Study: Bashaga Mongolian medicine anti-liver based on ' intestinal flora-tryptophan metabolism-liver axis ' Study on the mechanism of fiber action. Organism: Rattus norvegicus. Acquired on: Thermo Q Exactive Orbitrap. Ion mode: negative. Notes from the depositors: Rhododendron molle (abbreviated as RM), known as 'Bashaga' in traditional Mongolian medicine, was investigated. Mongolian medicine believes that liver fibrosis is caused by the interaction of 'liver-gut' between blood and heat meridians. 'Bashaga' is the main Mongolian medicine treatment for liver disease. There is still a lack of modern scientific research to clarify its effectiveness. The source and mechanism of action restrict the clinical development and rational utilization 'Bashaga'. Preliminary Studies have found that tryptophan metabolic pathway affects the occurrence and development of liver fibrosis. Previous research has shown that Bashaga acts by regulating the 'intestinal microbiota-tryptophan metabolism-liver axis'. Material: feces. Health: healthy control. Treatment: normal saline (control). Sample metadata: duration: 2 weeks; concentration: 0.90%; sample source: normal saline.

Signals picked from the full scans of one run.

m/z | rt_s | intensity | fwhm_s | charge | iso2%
491.3378 | 472 | 4.4e4 | 46 | - | -
432.1372 | 472 | 4.3e4 | 11 | - | -
179.8410 | 472 | 4.1e4 | 26 | - | -
138.9057 | 472 | 4.0e4 | 28 | - | -
296.7364 | 472 | 3.8e4 | 55 | - | -
279.7671 | 472 | 3.2e4 | 44 | - | -
245.8878 | 472 | 1.7e4 | 26 | - | -
373.2385 | 474 | 3.3e5 | 7 | - | -
493.3017 | 474 | 1.8e5 | 11 | - | -
265.2174 | 474 | 1.7e5 | 15 | - | -
405.3010 | 474 | 1.7e5 | 11 | 1 | -
247.1702 | 474 | 1.3e5 | 7 | - | -
524.3353 | 474 | 8.1e4 | 9 | - | -
463.3434 | 474 | 7.7e4 | 20 | - | -
526.3516 | 474 | 7.4e4 | 9 | - | -
251.8458 | 474 | 4.7e4 | 15 | - | -
521.3485 | 474 | 4.6e4 | 17 | - | -
385.2371 | 474 | 4.2e4 | 9 | - | -
454.0537 | 474 | 3.6e4 | 15 | - | -
513.2874 | 474 | 2.9e4 | 28 | - | -
576.3329 | 476 | 1.7e5 | 13 | - | -
188.9323 | 476 | 1.4e5 | 231 | - | -
557.2733 | 476 | 6.8e4 | 15 | - | -
363.2214 | 476 | 5.0e4 | 20 | - | -
182.8959 | 476 | 4.8e4 | 113 | - | -
299.8242 | 476 | 4.0e4 | 59 | - | -
421.2959 | 476 | 3.4e4 | 9 | - | -
333.8592 | 476 | 2.7e4 | 17 | - | -
471.3480 | 478 | 2.5e5 | 9 | - | -
124.8900 | 478 | 2.2e5 | 44 | - | -
655.4787 | 478 | 7.5e4 | 35 | 1 | -
196.9257 | 478 | 6.3e4 | 70 | - | -
619.2882 | 478 | 5.4e4 | 7 | - | -
494.7896 | 478 | 5.2e4 | 66 | - | -
335.8621 | 478 | 5.2e4 | 22 | - | -
362.7837 | 478 | 4.6e4 | 22 | - | -
292.8691 | 478 | 3.9e4 | 59 | - | -
465.7868 | 478 | 3.8e4 | 44 | - | -
291.1603 | 478 | 2.8e4 | 22 | - | -
375.2542 | 480 | 2.0e5 | 11 | 1 | -
566.2186 | 480 | 1.3e5 | 9 | - | -
534.2811 | 480 | 8.5e4 | 13 | - | -
457.2964 | 480 | 5.9e4 | 15 | - | -
224.8031 | 480 | 3.0e4 | 35 | - | -
224.9207 | 480 | 2.5e4 | 26 | - | -
464.3456 | 480 | 2.4e4 | 11 | - | -
142.8748 | 480 | 2.4e4 | 41 | - | -
196.9058 | 480 | 2.1e4 | 31 | - | -
248.9602 | 480 | 2.0e4 | 31 | - | -
429.3007 | 482 | 1.5e5 | 11 | - | -
536.1321 | 482 | 1.5e5 | 13 | - | -
538.1292 | 482 | 1.2e5 | 13 | - | -
485.3274 | 482 | 8.2e4 | 11 | - | -
464.3152 | 482 | 7.9e4 | 9 | 1 | -
504.3100 | 482 | 6.8e4 | 11 | - | -
469.2589 | 482 | 4.1e4 | 9 | - | -
551.3942 | 482 | 3.5e4 | 22 | - | -
279.8610 | 482 | 2.5e4 | 18 | - | -
188.9411 | 482 | 2.2e4 | 33 | - | -
270.7785 | 482 | 1.3e4 | 20 | - | -
293.2123 | 485 | 2.2e5 | 9 | 1 | -
455.2417 | 485 | 2.0e5 | 11 | 1 | -
352.8535 | 485 | 1.3e5 | 111 | - | -
473.3273 | 485 | 1.1e5 | 9 | - | -
482.7893 | 485 | 1.1e5 | 109 | - | -
404.8462 | 485 | 5.0e4 | 18 | - | -
562.2239 | 485 | 5.0e4 | 9 | - | -
161.8837 | 485 | 4.4e4 | 18 | - | -
120.8976 | 485 | 4.1e4 | 31 | - | -
530.2863 | 485 | 3.7e4 | 9 | - | -
656.7139 | 485 | 3.5e4 | 39 | - | -
225.9087 | 485 | 2.6e4 | 11 | - | -
316.8148 | 485 | 2.6e4 | 15 | - | -
489.3228 | 485 | 2.0e4 | 13 | - | -
601.4110 | 487 | 3.3e5 | 9 | 1 | -
281.1581 | 487 | 2.3e5 | 7 | - | -
197.8891 | 487 | 1.9e5 | 177 | - | -
187.9410 | 487 | 1.8e5 | 229 | - | -
439.2856 | 487 | 8.0e4 | 7 | - | -
420.8412 | 487 | 5.0e4 | 63 | - | -
461.3639 | 487 | 4.4e4 | 28 | - | -
459.3481 | 487 | 4.2e4 | 11 | - | -
168.9306 | 487 | 4.2e4 | 79 | - | -
355.8493 | 487 | 4.1e4 | 50 | - | -
348.8591 | 487 | 3.2e4 | 57 | - | -
148.9418 | 487 | 2.9e4 | 39 | - | -
165.9080 | 487 | 2.7e4 | 20 | - | -
343.2297 | 487 | 2.5e4 | 13 | - | -
264.9444 | 487 | 1.3e4 | 13 | - | -
567.3536 | 489 | 1.7e5 | 11 | - | -
277.1445 | 489 | 8.8e4 | 7 | - | -
433.3324 | 489 | 7.9e4 | 9 | - | -
451.3431 | 489 | 6.7e4 | 13 | - | -
481.2595 | 489 | 4.5e4 | 13 | - | -
596.1924 | 489 | 4.4e4 | 11 | - | -
518.2504 | 489 | 4.1e4 | 9 | - | -
709.4006 | 489 | 4.1e4 | 15 | - | -
513.2524 | 489 | 4.0e4 | 9 | - | -
125.8979 | 489 | 3.7e4 | 61 | - | -
301.7275 | 489 | 3.6e4 | 37 | - | -
293.7414 | 489 | 2.9e4 | 31 | - | -
511.3082 | 489 | 2.9e4 | 26 | - | -
205.9227 | 489 | 2.6e4 | 20 | - | -
508.3726 | 489 | 2.1e4 | 24 | - | -
129.0124 | 489 | 1.9e4 | 13 | - | -
297.7332 | 491 | 3.5e5 | 52 | 1 | 46
604.1948 | 491 | 3.0e5 | 7 | - | -
568.2178 | 491 | 2.6e5 | 9 | 1 | 51
606.1918 | 491 | 2.3e5 | 9 | - | -
595.2365 | 491 | 1.5e5 | 9 | - | -
608.1886 | 491 | 8.8e4 | 7 | - | -
329.2157 | 491 | 7.5e4 | 24 | - | -
539.3344 | 491 | 5.0e4 | 15 | - | -
505.3012 | 491 | 5.0e4 | 15 | - | -
269.9065 | 491 | 3.8e4 | 70 | - | -
499.3640 | 491 | 3.3e4 | 11 | - | -
118.8985 | 491 | 3.3e4 | 37 | - | -
411.8807 | 491 | 2.8e4 | 26 | - | -
395.7807 | 491 | 2.3e4 | 28 | - | -
475.3276 | 493 | 2.8e5 | 9 | - | -
621.4367 | 493 | 1.1e5 | 28 | 1 | -
554.3456 | 493 | 8.7e4 | 9 | - | -
622.2548 | 493 | 8.1e4 | 9 | - | -
605.2654 | 493 | 7.3e4 | 13 | - | -
578.2463 | 493 | 6.1e4 | 9 | - | -
495.2785 | 493 | 3.6e4 | 15 | - | -
328.8274 | 493 | 2.4e4 | 24 | - | -
149.0234 | 493 | 2.1e4 | 17 | - | -
714.3819 | 493 | 1.3e4 | 13 | - | -
117.0545 | 493 | 1.2e4 | 26 | - | -
202.9057 | 493 | 1.2e4 | 20 | - | -
295.7362 | 496 | 2.5e5 | 39 | - | -
401.2694 | 496 | 1.5e5 | 7 | - | -
499.2680 | 496 | 1.0e5 | 13 | - | -
519.3167 | 496 | 6.6e4 | 13 | - | -
505.3538 | 496 | 4.8e4 | 63 | - | -
544.2660 | 496 | 4.1e4 | 9 | - | -
102.9321 | 496 | 2.3e4 | 37 | - | -
223.9115 | 496 | 2.1e4 | 26 | - | -
180.9723 | 496 | 1.1e4 | 13 | - | -
610.3379 | 498 | 2.5e5 | 11 | 1 | -
521.2941 | 498 | 2.0e5 | 11 | 1 | -
625.4684 | 498 | 1.5e5 | 20 | 1 | -
457.2479 | 498 | 1.4e5 | 11 | - | -
627.3280 | 498 | 1.0e5 | 13 | 1 | -
252.9162 | 498 | 7.7e4 | 50 | - | -
126.8798 | 498 | 5.2e4 | 100 | - | -
600.3088 | 498 | 4.5e4 | 11 | - | -
265.1480 | 498 | 3.8e4 | 13 | - | -
197.9057 | 498 | 3.6e4 | 42 | - | -
343.8934 | 498 | 2.2e4 | 48 | - | -
190.8581 | 498 | 1.3e4 | 28 | - | -
507.3172 | 500 | 4.3e5 | 13 | 1 | -
243.1963 | 500 | 1.4e5 | 13 | - | -
338.8588 | 500 | 1.4e5 | 120 | - | -
361.2750 | 500 | 1.3e5 | 9 | - | -
586.3144 | 500 | 6.9e4 | 13 | - | -
601.2982 | 500 | 5.8e4 | 9 | - | -
472.8337 | 500 | 5.5e4 | 170 | - | -
484.7896 | 500 | 4.8e4 | 44 | - | -
599.3198 | 500 | 4.2e4 | 15 | - | -
566.7712 | 500 | 2.3e4 | 11 | - | -
222.8407 | 500 | 2.2e4 | 13 | - | -
340.8358 | 500 | 1.6e4 | 17 | - | -
595.2886 | 502 | 1.8e5 | 13 | 1 | -
674.3363 | 502 | 1.2e5 | 9 | 1 | -
525.3208 | 502 | 7.1e4 | 13 | - | -
405.3012 | 502 | 4.3e4 | 13 | - | -
447.3117 | 502 | 3.8e4 | 20 | - | -
120.8974 | 502 | 3.6e4 | 11 | - | -
215.9933 | 502 | 2.7e4 | 37 | - | -
545.3329 | 504 | 2.7e5 | 9 | - | -
305.1760 | 504 | 4.9e4 | 17 | - | -
598.2988 | 504 | 4.3e4 | 9 | - | -
261.8510 | 504 | 3.4e4 | 26 | - | -
232.9314 | 504 | 3.2e4 | 41 | - | -
524.3078 | 504 | 3.1e4 | 11 | - | -
461.3121 | 504 | 2.8e4 | 13 | - | -
217.8602 | 504 | 1.4e4 | 22 | - | -
349.2748 | 506 | 1.8e5 | 9 | - | -
450.2684 | 506 | 1.2e5 | 9 | - | -
441.2683 | 506 | 7.3e4 | 9 | - | -
246.8638 | 506 | 4.5e4 | 83 | - | -
227.8941 | 506 | 3.4e4 | 33 | - | -
533.2578 | 509 | 3.2e5 | 13 | 1 | -
554.3181 | 509 | 1.8e5 | 9 | - | -
433.2958 | 509 | 1.7e5 | 13 | - | -
477.1948 | 509 | 1.5e5 | 9 | - | -
450.2991 | 509 | 1.5e5 | 9 | - | -
480.3097 | 509 | 1.4e5 | 7 | - | -
445.2572 | 509 | 8.6e4 | 11 | - | -
491.3222 | 509 | 7.9e4 | 11 | - | -
459.3488 | 509 | 6.7e4 | 7 | - | -
225.1492 | 509 | 3.4e4 | 48 | - | -
389.9214 | 509 | 2.8e4 | 41 | - | -
489.8238 | 509 | 2.7e4 | 72 | - | -
229.8740 | 509 | 2.7e4 | 26 | - | -
298.1563 | 509 | 2.5e4 | 15 | - | -
343.2308 | 509 | 2.5e4 | 9 | - | -
172.8626 | 509 | 2.4e4 | 15 | - | -
328.9039 | 509 | 2.2e4 | 22 | - | -
197.9016 | 509 | 1.8e4 | 24 | - | -
299.0956 | 511 | 3.3e5 | 7 | - | -
431.3165 | 511 | 1.8e5 | 20 | 1 | -
125.8720 | 511 | 1.6e5 | 35 | - | -
207.8361 | 511 | 1.6e5 | 92 | - | -
247.8922 | 511 | 1.5e5 | 68 | - | -
215.8680 | 511 | 1.3e5 | 33 | - | -
217.8651 | 511 | 1.0e5 | 33 | - | -
527.3032 | 511 | 9.9e4 | 24 | - | -
157.8619 | 511 | 7.0e4 | 89 | - | -
234.8555 | 511 | 6.4e4 | 83 | - | -
475.3430 | 511 | 6.0e4 | 15 | - | -
163.8460 | 511 | 5.5e4 | 55 | - | -
159.8592 | 511 | 4.7e4 | 11 | - | -
467.2410 | 511 | 3.7e4 | 13 | - | -
493.2633 | 511 | 3.6e4 | 9 | - | -
119.9063 | 511 | 3.4e4 | 31 | - | -
220.8726 | 511 | 3.4e4 | 61 | - | -
231.9432 | 511 | 3.1e4 | 37 | - | -
214.8590 | 511 | 2.6e4 | 15 | - | -
619.4208 | 511 | 2.6e4 | 9 | - | -
165.8431 | 511 | 2.2e4 | 22 | - | -
261.8748 | 511 | 1.4e4 | 22 | - | -
157.9303 | 511 | 1.0e4 | 9 | - | -
361.2749 | 513 | 4.0e5 | 9 | 1 | -
339.2540 | 513 | 2.6e5 | 9 | - | -
257.2122 | 513 | 2.0e5 | 9 | - | -
328.0984 | 513 | 1.2e5 | 9 | - | -
127.8691 | 513 | 9.4e4 | 48 | - | -
242.8873 | 513 | 7.4e4 | 50 | - | -
232.8583 | 513 | 7.3e4 | 92 | - | -
371.2440 | 513 | 6.1e4 | 9 | - | -
331.2312 | 513 | 4.7e4 | 11 | - | -
358.8414 | 513 | 2.5e4 | 28 | - | -
721.5258 | 515 | 5.3e4 | 9 | - | -
172.8669 | 515 | 2.2e4 | 35 | - | -
428.0277 | 517 | 3.7e5 | 9 | - | -
507.3171 | 517 | 3.7e5 | 9 | - | -
106.0398 | 517 | 2.1e5 | 11 | - | -
463.0789 | 517 | 2.0e5 | 6 | - | -
438.0562 | 517 | 2.0e5 | 6 | - | -
401.0909 | 517 | 2.0e5 | 6 | - | -
477.3586 | 517 | 1.9e5 | 9 | 1 | -
395.1528 | 517 | 1.1e5 | 9 | - | -
463.3795 | 517 | 5.9e4 | 24 | - | -
624.4557 | 517 | 3.4e4 | 30 | - | -
215.0011 | 517 | 1.9e4 | 22 | - | -
536.1321 | 519 | 4.3e5 | 9 | 1 | 100
469.2572 | 519 | 2.3e5 | 22 | 1 | -
523.2216 | 519 | 2.1e5 | 6 | - | -
150.8885 | 519 | 2.1e5 | 11 | - | -
457.2479 | 519 | 1.9e5 | 11 | 1 | -
494.1898 | 519 | 1.6e5 | 9 | - | -
589.2088 | 519 | 1.6e5 | 6 | - | -
647.3620 | 519 | 1.4e5 | 15 | 1 | -
367.2464 | 519 | 1.4e5 | 6 | - | -
497.2891 | 519 | 1.4e5 | 22 | 1 | -
540.1257 | 519 | 1.2e5 | 9 | - | -
621.1454 | 519 | 1.1e5 | 9 | - | -
347.2592 | 519 | 6.0e4 | 13 | - | -
177.8439 | 519 | 5.5e4 | 13 | - | -
179.8409 | 519 | 5.3e4 | 11 | - | -
116.9316 | 519 | 4.5e4 | 15 | - | -
499.3089 | 519 | 4.0e4 | 17 | - | -
429.3009 | 519 | 3.7e4 | 9 | - | -
541.3197 | 519 | 3.4e4 | 13 | - | -
477.2676 | 519 | 2.7e4 | 11 | - | -
117.0181 | 519 | 2.5e4 | 44 | - | -
180.8393 | 519 | 2.4e4 | 22 | - | -
504.2191 | 522 | 1.3e5 | 9 | - | -
562.2237 | 522 | 1.2e5 | 11 | - | -
136.8976 | 522 | 5.9e4 | 13 | - | -
499.2681 | 522 | 5.1e4 | 11 | - | -
535.3066 | 522 | 4.1e4 | 17 | - | -
546.1605 | 522 | 3.5e4 | 9 | - | -
463.3432 | 522 | 3.3e4 | 20 | - | -
293.2124 | 522 | 2.6e4 | 9 | - | -
480.2874 | 522 | 2.5e4 | 15 | - | -
295.2278 | 524 | 2.3e5 | 9 | 1 | -
459.3118 | 524 | 1.6e5 | 9 | - | -
601.4106 | 524 | 1.2e5 | 13 | - | -
459.3478 | 524 | 8.5e4 | 15 | - | -
279.7672 | 524 | 2.5e4 | 11 | - | -
250.1447 | 526 | 2.6e5 | 9 | - | -
543.3694 | 526 | 2.4e5 | 9 | - | -
311.2017 | 526 | 7.6e4 | 7 | - | -
420.8414 | 526 | 3.3e4 | 30 | - | -
284.8411 | 526 | 3.1e4 | 17 | - | -
433.3322 | 528 | 4.0e5 | 9 | - | -
479.3378 | 528 | 2.0e5 | 19 | 1 | -
578.2702 | 528 | 4.9e4 | 22 | - | -
465.3042 | 528 | 4.8e4 | 85 | - | -
161.8489 | 528 | 4.7e4 | 52 | - | -
523.3093 | 528 | 3.5e4 | 17 | - | -
129.0545 | 528 | 2.6e4 | 45 | - | -
580.3338 | 530 | 3.4e5 | 11 | 1 | -
453.3010 | 530 | 3.1e5 | 9 | - | -
561.2809 | 530 | 1.4e5 | 24 | 1 | -
553.3152 | 530 | 1.3e5 | 15 | - | -
461.3273 | 530 | 1.3e5 | 9 | - | -
593.2189 | 530 | 1.1e5 | 30 | - | -
562.1040 | 530 | 9.7e4 | 9 | - | -
517.3381 | 530 | 7.1e4 | 13 | - | -
491.3378 | 530 | 5.9e4 | 22 | - | -
116.9230 | 530 | 5.6e4 | 37 | - | -
329.0282 | 530 | 4.8e4 | 17 | - | -
797.5574 | 530 | 3.8e4 | 13 | - | -
264.9446 | 530 | 3.2e4 | 32 | - | -
234.8195 | 532 | 4.4e5 | 28 | - | -
153.8675 | 532 | 3.7e5 | 37 | - | -
433.2958 | 532 | 3.1e5 | 9 | - | -
545.1142 | 532 | 2.8e5 | 9 | - | -
418.1584 | 532 | 2.7e5 | 9 | - | -
118.8985 | 532 | 2.6e5 | 15 | - | -
155.8646 | 532 | 2.3e5 | 30 | - | -
434.1526 | 532 | 2.3e5 | 9 | - | -
481.1702 | 532 | 2.2e5 | 9 | - | -
467.1718 | 532 | 2.2e5 | 9 | - | -
451.1429 | 532 | 2.1e5 | 9 | - | -
382.1816 | 532 | 2.0e5 | 9 | - | -
444.1812 | 532 | 1.9e5 | 9 | - | -
499.1088 | 532 | 1.8e5 | 9 | - | -
447.1899 | 532 | 1.8e5 | 9 | - | -
236.8167 | 532 | 1.7e5 | 19 | - | -
138.8889 | 532 | 1.6e5 | 13 | - | -
194.9050 | 532 | 1.6e5 | 11 | - | -
440.1871 | 532 | 1.4e5 | 6 | - | -
471.3477 | 532 | 1.3e5 | 9 | - | -
443.3169 | 532 | 1.3e5 | 8 | - | -
442.1657 | 532 | 1.3e5 | 13 | - | -
136.8621 | 532 | 1.3e5 | 26 | - | -
428.1872 | 532 | 1.2e5 | 8 | - | -
479.2837 | 532 | 1.2e5 | 56 | - | -
451.3279 | 532 | 1.2e5 | 15 | - | -
494.1063 | 532 | 1.0e5 | 26 | - | -
235.8196 | 532 | 9.9e4 | 22 | - | -
571.2895 | 532 | 9.1e4 | 11 | - | -
162.9127 | 532 | 7.9e4 | 19 | - | -
457.2957 | 532 | 7.8e4 | 6 | - | -
547.1148 | 532 | 7.7e4 | 9 | - | -
218.8244 | 532 | 6.6e4 | 19 | - | -
243.7903 | 532 | 5.2e4 | 15 | - | -
154.8677 | 532 | 4.9e4 | 28 | - | -
116.0241 | 532 | 4.7e4 | 19 | - | -
232.8250 | 532 | 4.5e4 | 45 | - | -
157.9303 | 532 | 2.8e4 | 19 | - | -
748.9310 | 532 | 2.4e4 | 26 | - | -
255.7909 | 532 | 2.2e4 | 24 | - | -
321.8721 | 532 | 2.0e4 | 61 | - | -
156.8646 | 532 | 1.9e4 | 19 | - | -
265.0563 | 532 | 1.7e4 | 19 | - | -
200.8506 | 532 | 1.5e4 | 24 | - | -
543.2785 | 535 | 4.3e5 | 6 | - | -
135.9698 | 535 | 4.3e5 | 11 | - | -
578.2465 | 535 | 4.0e5 | 6 | - | -
150.8885 | 535 | 3.8e5 | 11 | - | -
118.9256 | 535 | 2.2e5 | 80 | - | -
572.2109 | 535 | 1.8e5 | 6 | - | -
213.8826 | 535 | 1.8e5 | 11 | - | -
240.9018 | 535 | 1.6e5 | 19 | - | -
182.9185 | 535 | 1.6e5 | 15 | - | -
220.8726 | 535 | 1.5e5 | 11 | - | -
226.9087 | 535 | 1.4e5 | 28 | - | -
152.8855 | 535 | 1.3e5 | 8 | - | -
588.2751 | 535 | 1.3e5 | 6 | - | -
258.9158 | 535 | 1.2e5 | 148 | - | -
169.8329 | 535 | 1.2e5 | 8 | - | -
566.2225 | 535 | 1.0e5 | 6 | - | -
148.9691 | 535 | 1.0e5 | 8 | - | -
167.8358 | 535 | 9.9e4 | 17 | - | -
120.8955 | 535 | 9.6e4 | 15 | - | -
244.8966 | 535 | 9.3e4 | 19 | - | -
189.8610 | 535 | 8.7e4 | 8 | - | -
186.8633 | 535 | 7.5e4 | 13 | - | -
170.8866 | 535 | 6.6e4 | 13 | - | -
160.9345 | 535 | 6.2e4 | 19 | - | -
356.0471 | 535 | 5.8e4 | 15 | - | -
698.9095 | 535 | 5.3e4 | 13 | - | -
340.8543 | 535 | 4.8e4 | 30 | - | -
170.8699 | 535 | 4.8e4 | 46 | - | -
138.9057 | 535 | 4.7e4 | 13 | - | -
190.8583 | 535 | 4.7e4 | 6 | - | -
328.0523 | 535 | 4.5e4 | 30 | - | -
165.9157 | 535 | 4.3e4 | 17 | - | -
155.8960 | 535 | 3.4e4 | 19 | - | -
631.2135 | 537 | 2.0e5 | 9 | 1 | 95
622.2554 | 537 | 9.6e4 | 9 | - | -
228.9043 | 537 | 7.4e4 | 11 | - | -
249.8919 | 537 | 6.5e4 | 17 | - | -
217.8774 | 537 | 5.2e4 | 13 | - | -
605.4785 | 537 | 3.5e4 | 22 | - | -
165.9282 | 537 | 2.1e4 | 24 | - | -
301.0333 | 537 | 2.0e4 | 13 | - | -
137.0093 | 537 | 1.9e4 | 15 | - | -
293.2486 | 539 | 1.4e5 | 17 | 1 | -
447.3119 | 539 | 1.2e5 | 9 | - | -
492.1091 | 539 | 1.1e5 | 11 | - | -
253.7938 | 539 | 6.9e4 | 19 | - | -
197.9057 | 539 | 4.5e4 | 20 | - | -
